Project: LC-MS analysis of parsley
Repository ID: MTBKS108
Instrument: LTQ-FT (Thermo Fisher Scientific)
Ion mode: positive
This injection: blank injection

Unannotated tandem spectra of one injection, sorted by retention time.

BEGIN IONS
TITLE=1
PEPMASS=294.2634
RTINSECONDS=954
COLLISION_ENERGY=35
116.0751 2
173.1956 1
249.0845 100
252.8957 6
275.9138 4
276.9246 1
END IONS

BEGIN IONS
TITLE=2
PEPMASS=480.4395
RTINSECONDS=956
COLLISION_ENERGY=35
287.1819 19
305.9588 31
343.2396 15
381.4121 19
420.2693 100
423.8542 28
439.9307 90
444.8459 75
447.4574 38
450.7169 13
462.0935 35
462.8474 79
465.0814 31
END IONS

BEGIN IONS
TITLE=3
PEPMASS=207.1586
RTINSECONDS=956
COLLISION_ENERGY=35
89.0223 21
107.0154 3
118.9374 1
123.0483 4
133.0644 55
145.0411 32
147.0998 2
149.0735 2
151.0523 100
161.0950 2
163.0542 2
165.9060 3
189.1410 19
191.0251 5
END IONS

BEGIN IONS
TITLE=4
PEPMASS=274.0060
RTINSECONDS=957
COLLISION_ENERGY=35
123.0545 21
146.9972 18
149.1313 54
163.0276 32
191.1936 16
203.0861 62
203.9649 15
227.8819 18
231.0234 26
232.9531 42
255.2428 45
256.1929 100
257.0930 30
258.1430 18
END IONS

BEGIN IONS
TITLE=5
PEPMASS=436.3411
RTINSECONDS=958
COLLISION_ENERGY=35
148.9376 5
260.2970 3
279.0127 4
390.3775 12
391.1263 100
395.2602 1
422.4315 1
END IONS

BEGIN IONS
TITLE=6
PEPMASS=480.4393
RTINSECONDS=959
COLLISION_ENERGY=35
352.9653 26
359.1108 26
370.9604 49
381.6984 34
392.9536 36
417.3367 55
433.7669 73
444.9581 15
451.8304 27
462.0615 100
462.9657 45
END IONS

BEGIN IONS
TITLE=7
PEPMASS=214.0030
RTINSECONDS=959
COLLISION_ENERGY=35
85.0246 4
88.0099 11
102.0050 6
114.9293 5
125.1056 3
140.8987 8
142.9484 4
153.9048 3
157.9615 58
168.0477 5
172.9875 100
177.1833 9
196.0916 19
197.0133 11
END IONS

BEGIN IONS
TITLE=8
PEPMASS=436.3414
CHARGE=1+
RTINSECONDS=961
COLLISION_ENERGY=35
149.0306 4
279.0374 1
390.9691 100
391.7065 2
418.1929 2
END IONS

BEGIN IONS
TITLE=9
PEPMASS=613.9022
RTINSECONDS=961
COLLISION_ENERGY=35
356.9781 39
367.7787 15
383.2715 34
596.4940 100
END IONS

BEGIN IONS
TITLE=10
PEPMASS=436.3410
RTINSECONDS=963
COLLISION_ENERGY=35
149.0339 3
211.1105 1
260.7473 1
279.1352 2
390.3637 13
391.1275 100
400.0023 1
401.3809 1
END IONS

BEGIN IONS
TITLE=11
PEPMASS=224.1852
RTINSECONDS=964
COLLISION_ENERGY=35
174.0375 1
177.9951 5
178.9109 1
182.9100 54
200.7845 4
204.0020 2
205.9337 11
207.0814 100
208.0454 28
209.9881 2
END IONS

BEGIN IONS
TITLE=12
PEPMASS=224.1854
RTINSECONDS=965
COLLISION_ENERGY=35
153.8373 1
171.9832 2
177.8848 9
182.8782 79
204.0665 3
207.1180 100
207.9705 44
208.8742 1
210.0362 6
222.1141 1
END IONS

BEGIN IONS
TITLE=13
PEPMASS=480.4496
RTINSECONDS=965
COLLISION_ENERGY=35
355.8411 36
375.1900 24
421.2517 63
434.0235 11
461.7204 28
462.4898 100
463.7710 28
464.8492 13
466.9911 16
END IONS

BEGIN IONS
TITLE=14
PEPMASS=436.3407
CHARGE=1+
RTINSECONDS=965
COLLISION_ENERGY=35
113.0935 3
261.8315 2
267.1219 2
278.7721 2
280.2249 1
322.1158 2
334.9933 2
355.4124 2
391.9893 100
395.9979 1
396.7397 1
408.8330 4
410.0767 2
418.8085 1
END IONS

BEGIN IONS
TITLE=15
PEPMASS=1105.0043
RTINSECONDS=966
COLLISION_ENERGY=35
1007.8539 100
END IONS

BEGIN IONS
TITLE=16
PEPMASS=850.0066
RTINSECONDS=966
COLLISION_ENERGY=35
688.7645 33
803.9992 100
END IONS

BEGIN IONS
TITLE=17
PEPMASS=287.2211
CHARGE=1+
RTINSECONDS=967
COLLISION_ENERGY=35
137.0480 21
160.9405 16
174.9129 68
184.9013 29
186.7816 14
197.1750 14
198.9198 27
213.2358 13
215.0143 17
225.0106 32
231.1451 35
245.8906 50
258.9689 29
269.1955 100
END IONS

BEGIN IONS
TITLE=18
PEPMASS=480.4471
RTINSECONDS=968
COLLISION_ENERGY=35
199.8841 36
310.9677 19
391.0243 30
392.0679 19
399.3277 48
421.0496 16
433.7235 92
437.1056 36
451.8921 34
461.9317 27
462.8985 100
464.5194 53
END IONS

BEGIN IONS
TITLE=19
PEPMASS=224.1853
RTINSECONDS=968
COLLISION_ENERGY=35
178.0328 6
182.8902 69
200.7768 3
204.0281 1
205.9994 9
207.0377 100
208.0060 39
210.0478 4
END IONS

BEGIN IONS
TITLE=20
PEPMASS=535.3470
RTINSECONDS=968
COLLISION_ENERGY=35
265.1809 2
266.9966 16
281.1343 40
283.0001 3
298.8410 3
307.0643 1
493.5058 2
519.2748 100
END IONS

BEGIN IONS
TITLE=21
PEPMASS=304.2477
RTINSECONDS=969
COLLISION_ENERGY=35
199.0446 10
226.0309 2
227.7825 4
237.0519 1
244.9609 6
258.2787 3
261.0240 4
262.9062 22
275.8860 1
280.6994 1
286.2953 42
286.9476 100
288.0481 3
289.3207 2
END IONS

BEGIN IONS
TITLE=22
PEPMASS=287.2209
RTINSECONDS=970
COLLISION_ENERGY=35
124.9224 18
161.0390 13
174.9398 28
177.2171 9
186.9198 9
189.1386 19
199.1329 14
213.2061 11
225.0248 33
231.2150 9
269.1039 100
270.3281 17
270.9482 19
272.0871 11
END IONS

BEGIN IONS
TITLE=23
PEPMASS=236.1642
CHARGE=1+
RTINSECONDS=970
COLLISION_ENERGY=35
151.0580 10
166.0097 100
179.9747 1
194.9852 1
221.1157 3
END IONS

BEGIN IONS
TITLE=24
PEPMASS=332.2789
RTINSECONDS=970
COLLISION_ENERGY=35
198.1609 7
225.9996 12
240.7629 5
244.8879 9
252.9136 5
255.0331 4
272.8665 5
286.9083 22
287.8697 12
296.1414 10
297.0167 16
300.2575 5
313.9985 100
314.8732 6
END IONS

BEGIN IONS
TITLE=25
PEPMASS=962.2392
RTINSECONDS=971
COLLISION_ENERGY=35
894.4547 100
END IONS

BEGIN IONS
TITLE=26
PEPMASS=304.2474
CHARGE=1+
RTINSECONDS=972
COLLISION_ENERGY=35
182.9953 3
199.1260 15
215.0475 2
227.7857 3
244.0808 5
244.9503 3
258.9577 3
260.1248 4
261.1402 3
262.9228 20
263.8849 3
274.0879 2
286.2678 77
287.0173 100
END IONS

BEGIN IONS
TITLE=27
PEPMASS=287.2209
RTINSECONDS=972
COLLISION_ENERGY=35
111.0326 12
133.0652 11
146.8898 10
163.0764 14
170.9911 9
175.0248 35
187.0930 20
222.9602 29
224.9001 44
226.9001 8
231.1494 17
241.0654 10
259.2172 11
269.1887 100
END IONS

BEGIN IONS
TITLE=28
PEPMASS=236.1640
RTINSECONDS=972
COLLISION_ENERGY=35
151.0440 9
166.0012 100
180.1456 1
221.1509 3
END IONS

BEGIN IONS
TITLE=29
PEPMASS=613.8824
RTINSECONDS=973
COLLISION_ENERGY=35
283.1505 39
356.2952 88
567.7123 47
594.9079 34
597.0071 100
END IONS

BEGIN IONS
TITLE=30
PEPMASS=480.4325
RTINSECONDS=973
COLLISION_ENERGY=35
334.0690 32
344.1918 21
392.0104 23
418.8195 14
437.0136 16
453.7946 100
462.2346 20
463.9545 21
END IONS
